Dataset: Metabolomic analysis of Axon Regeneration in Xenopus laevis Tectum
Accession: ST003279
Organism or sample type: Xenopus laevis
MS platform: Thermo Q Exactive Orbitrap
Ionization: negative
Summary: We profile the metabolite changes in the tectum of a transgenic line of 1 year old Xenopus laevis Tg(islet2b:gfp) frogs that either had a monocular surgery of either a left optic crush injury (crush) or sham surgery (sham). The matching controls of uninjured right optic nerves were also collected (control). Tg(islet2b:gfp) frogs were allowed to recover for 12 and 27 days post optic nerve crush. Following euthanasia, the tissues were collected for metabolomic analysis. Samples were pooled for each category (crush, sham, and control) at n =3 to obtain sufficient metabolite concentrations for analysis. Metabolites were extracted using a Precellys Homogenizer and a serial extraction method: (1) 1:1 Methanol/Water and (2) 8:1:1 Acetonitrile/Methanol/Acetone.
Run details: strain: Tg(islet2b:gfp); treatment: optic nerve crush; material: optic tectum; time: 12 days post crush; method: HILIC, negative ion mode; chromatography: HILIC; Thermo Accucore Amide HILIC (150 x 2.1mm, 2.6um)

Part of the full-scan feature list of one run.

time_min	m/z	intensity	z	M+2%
0.88	139.0010	5.0e4	-	-
0.88	218.8168	3.5e4	-	-
0.88	220.8139	3.0e4	-	-
0.88	196.8108	2.3e4	-	-
0.88	234.7614	2.2e4	-	-
0.88	257.8192	1.7e4	-	-
0.88	180.8756	1.6e4	1	-
0.88	165.9021	7.4e3	-	-
0.88	195.8056	5.7e3	-	-
0.88	112.9822	5.6e3	-	-
0.88	243.7552	5.2e3	-	-
0.90	186.0013	1.3e4	-	-
0.94	170.8701	9.8e4	-	-
0.94	221.8002	8.7e4	-	-
0.94	159.8686	7.5e4	-	-
0.94	172.8672	6.0e4	-	-
0.94	180.8990	5.7e4	-	-
0.94	138.8591	4.2e4	-	-
0.94	187.0413	3.9e4	-	-
0.94	146.9377	3.6e4	-	-
0.94	128.9585	3.0e4	-	-
0.94	336.8591	1.7e4	-	-
0.94	258.9161	1.7e4	-	-
0.94	182.8961	1.6e4	-	-
0.94	326.8302	1.3e4	-	-
0.94	128.8770	1.2e4	-	-
0.94	174.8642	1.1e4	-	-
0.94	197.8893	1.0e4	-	-
0.94	249.8079	1.0e4	-	-
0.94	316.8012	7.6e3	-	-
0.94	168.8747	6.8e3	-	-
0.95	158.8459	7.7e4	-	-
0.95	193.8150	4.5e4	-	-
0.95	180.9724	4.0e4	-	-
0.95	183.8477	4.0e4	-	-
0.95	137.0082	3.5e4	-	-
0.95	166.8324	3.4e4	-	-
0.95	68.9944	3.2e4	-	-
0.95	248.9605	2.7e4	-	-
0.95	163.8387	2.7e4	-	-
0.95	185.8448	2.5e4	-	-
0.95	247.8097	2.3e4	-	-
0.95	135.9700	2.1e4	-	-
0.95	126.8800	2.1e4	-	-
0.95	185.8651	1.4e4	-	-
0.95	316.9480	1.3e4	-	-
0.95	136.9088	1.2e4	-	-
0.95	105.9592	1.2e4	-	-
0.95	188.9326	1.1e4	-	-
0.95	126.9040	1.0e4	-	-
0.95	235.9260	1.0e4	-	-
0.95	129.9748	9.4e3	-	-
0.95	264.9347	9.0e3	-	-
0.95	231.9315	7.2e3	-	-
0.95	332.9222	6.6e3	-	-
0.95	240.8552	6.4e3	-	-
0.95	316.7391	5.7e3	-	-
0.97	82.9706	4.2e4	-	-
0.97	92.0058	4.1e4	-	-
0.97	91.0040	1.1e4	-	-
0.99	183.8479	2.0e4	-	-
1.01	164.0040	2.7e4	-	-
1.04	178.9766	2.3e4	-	-
1.04	148.9516	7.7e3	-	-
1.04	352.0727	6.9e3	-	-
1.06	180.8991	6.4e4	-	-
1.06	146.9377	5.0e4	-	-
1.06	180.9725	4.0e4	-	-
1.06	128.9586	2.7e4	-	-
1.06	336.8592	2.4e4	-	-
1.06	126.8800	2.3e4	-	-
1.06	258.9160	2.2e4	-	-
1.06	182.8961	1.9e4	-	-
1.06	326.8302	1.9e4	-	-
1.06	316.9481	1.1e4	-	-
1.06	129.9748	1.1e4	-	-
1.06	192.9284	1.0e4	-	-
1.08	139.0009	4.5e4	-	-
1.08	82.9528	8.5e3	-	-
1.09	193.8150	5.1e4	-	-
1.09	197.8023	6.8e3	-	-
1.11	80.9736	3.6e4	-	-
1.13	80.9736	6.9e4	-	-
1.13	212.8838	7.8e3	-	-
1.13	236.7587	7.2e3	-	-
1.15	207.8363	1.1e5	-	-
1.15	205.8392	1.0e5	-	-
1.15	139.0010	9.6e4	-	-
1.15	113.9878	9.4e4	-	-
1.15	68.9944	8.6e4	-	-
1.15	172.8672	7.8e4	-	-
1.15	138.8591	7.5e4	-	-
1.15	180.9724	7.1e4	-	-
1.15	186.0014	6.8e4	-	-
1.15	137.0081	6.5e4	-	-
1.15	164.0040	6.1e4	-	-
1.15	146.9377	6.1e4	-	-
1.15	226.8013	5.7e4	-	-
1.15	183.8477	5.5e4	-	-
1.15	180.8780	5.1e4	-	-
1.15	148.0065	5.0e4	-	-
1.15	226.9782	4.9e4	-	-
1.15	248.9605	4.2e4	-	-
1.15	163.8387	4.1e4	-	-
1.15	255.7708	4.1e4	-	-
1.15	253.7727	3.8e4	-	-
1.15	255.8222	3.6e4	-	-
1.15	257.8193	3.5e4	-	-
1.15	185.8448	3.5e4	-	-
1.15	189.9310	3.4e4	-	-
1.15	182.8961	3.4e4	-	-
1.15	135.9700	3.3e4	-	-
1.15	209.8334	3.2e4	-	-
1.15	232.7637	2.9e4	-	-
1.15	230.7661	2.7e4	-	-
1.15	126.8800	2.7e4	-	-
1.15	178.8148	2.6e4	-	-
1.15	238.8581	2.6e4	-	-
1.15	82.9706	2.5e4	-	-
1.15	258.9160	2.5e4	-	-
1.15	138.0046	2.4e4	-	-
1.15	112.9865	2.3e4	-	-
1.15	228.7985	2.3e4	-	-
1.15	316.9480	2.3e4	-	-
1.15	105.9593	2.0e4	-	-
1.15	240.8552	2.0e4	-	-
1.15	336.8591	1.9e4	-	-
1.15	176.8167	1.9e4	-	-
1.15	256.0496	1.8e4	-	-
1.15	188.9326	1.8e4	-	-
1.15	187.0414	1.8e4	-	-
1.15	114.9887	1.7e4	-	-
1.15	326.8301	1.7e4	-	-
1.15	231.9315	1.6e4	-	-
1.15	128.8770	1.6e4	-	-
1.15	235.9260	1.5e4	-	-
1.15	264.9346	1.5e4	-	-
1.15	192.9283	1.4e4	-	-
1.15	179.9021	1.4e4	-	-
1.15	190.0035	1.3e4	-	-
1.15	132.8692	1.3e4	-	-
1.15	126.9040	1.3e4	-	-
1.15	248.8870	1.2e4	-	-
1.15	311.1690	1.2e4	-	-
1.15	259.8164	1.2e4	-	-
1.15	249.8080	1.1e4	-	-
1.15	384.9357	1.1e4	-	-
1.15	287.0781	1.1e4	-	-
1.15	174.8642	1.1e4	-	-
1.15	196.9464	1.1e4	-	-
1.15	315.7343	9.7e3	-	-
1.15	316.8012	9.1e3	-	-
1.15	152.9246	8.8e3	-	-
1.15	102.9556	8.6e3	-	-
1.15	313.7365	8.5e3	-	-
1.15	173.0843	8.2e3	-	-
1.15	204.7911	7.6e3	-	-
1.15	187.8729	7.3e3	-	-
1.15	332.9223	7.2e3	-	-
1.15	288.0876	6.9e3	-	-
1.15	309.9586	6.7e3	-	-
1.15	110.9746	6.6e3	-	-
1.15	287.0023	6.6e3	-	-
1.15	326.9037	6.6e3	-	-
1.15	215.8682	6.5e3	-	-
1.15	203.8439	6.5e3	-	-
1.15	250.8841	6.4e3	-	-
1.15	169.8732	6.3e3	-	-
1.15	231.0708	6.1e3	-	-
1.15	157.8623	6.0e3	-	-
1.15	118.9297	5.9e3	-	-
1.15	161.8491	5.9e3	-	-
1.15	325.8332	5.9e3	-	-
1.15	298.7408	5.9e3	-	-
1.15	238.9316	5.7e3	-	-
1.15	316.8746	5.7e3	-	-
1.15	206.7889	5.6e3	-	-
1.15	125.8718	5.5e3	-	-
1.15	201.8212	5.1e3	-	-
1.15	171.8703	5.0e3	-	-
1.15	130.9566	5.0e3	-	-
1.15	117.0182	4.9e3	-	-
1.20	224.8033	9.6e4	-	-
1.20	218.8168	6.8e4	-	-
1.20	220.8140	6.1e4	-	-
1.20	186.0014	5.8e4	-	-
1.20	186.8970	5.0e4	-	-
1.20	180.8990	4.8e4	-	-
1.20	190.9999	4.8e4	-	-
1.20	210.8669	4.8e4	-	-
1.20	222.8111	2.0e4	-	-
1.20	212.8640	1.3e4	-	-
1.20	122.8929	1.1e4	-	-
1.20	332.1231	7.5e3	-	-
1.20	188.8576	7.0e3	-	-
1.20	239.7602	6.5e3	-	-
1.20	236.0046	6.3e3	-	-
1.20	258.0466	5.6e3	-	-
1.20	329.1315	5.2e3	-	-
1.22	224.8266	7.9e4	-	-
